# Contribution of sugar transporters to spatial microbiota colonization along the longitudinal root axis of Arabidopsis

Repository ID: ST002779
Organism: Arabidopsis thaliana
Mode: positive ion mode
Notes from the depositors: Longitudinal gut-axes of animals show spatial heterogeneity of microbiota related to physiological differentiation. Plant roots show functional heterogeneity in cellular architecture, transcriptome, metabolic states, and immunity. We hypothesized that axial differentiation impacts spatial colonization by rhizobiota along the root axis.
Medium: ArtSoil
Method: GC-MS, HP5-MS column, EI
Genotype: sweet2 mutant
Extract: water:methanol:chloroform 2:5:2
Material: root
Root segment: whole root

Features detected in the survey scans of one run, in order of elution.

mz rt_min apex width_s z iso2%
92.0 5.34 2.5e3 2 - -
220.1 5.34 3.6e3 1 - -
157.1 5.37 1.4e4 1 1 -
119.0 5.37 1.4e4 2 - -
104.0 5.37 1.2e4 2 - -
177.1 5.37 1.2e4 1 1 8
216.0 5.37 1.0e4 1 1 12
123.0 5.37 9.2e3 1 - -
125.0 5.37 9.0e3 1 - -
156.0 5.37 8.5e3 1 - -
61.0 5.37 6.1e3 3 - -
96.0 5.37 6.1e3 2 - -
231.0 5.37 4.2e3 1 1 8
124.0 5.37 3.8e3 2 - -
181.0 5.37 2.6e3 1 1 -
137.0 5.37 8.1e3 1 1 -
111.0 5.37 2.8e3 2 - -
228.0 5.38 1.8e3 1 - -
66.9 5.39 4.9e3 1 - -
251.0 5.41 3.2e3 1 1 19
133.0 5.41 1.5e4 3 - -
207.0 5.41 1.3e4 2 1 12
248.9 5.41 6.9e3 1 - -
249.9 5.41 2.6e3 1 - -
124.9 5.41 2.5e3 1 - -
95.0 5.41 1.8e3 2 - -
205.0 5.41 1.4e4 1 1 -
265.0 5.41 1.4e4 1 1 23
175.0 5.41 1.0e4 1 1 29
159.1 5.41 6.5e3 2 - -
189.0 5.41 5.7e3 2 - -
140.0 5.41 2.8e3 1 - -
174.0 5.41 2.6e3 1 - -
189.9 5.41 1.9e3 1 - -
160.0 5.42 1.3e4 1 1 7
262.1 5.42 8.8e3 1 - -
216.0 5.45 1.2e4 1 1 6
93.0 5.45 7.6e3 1 1 -
61.0 5.45 6.5e3 2 - -
198.0 5.45 1.8e3 1 - -
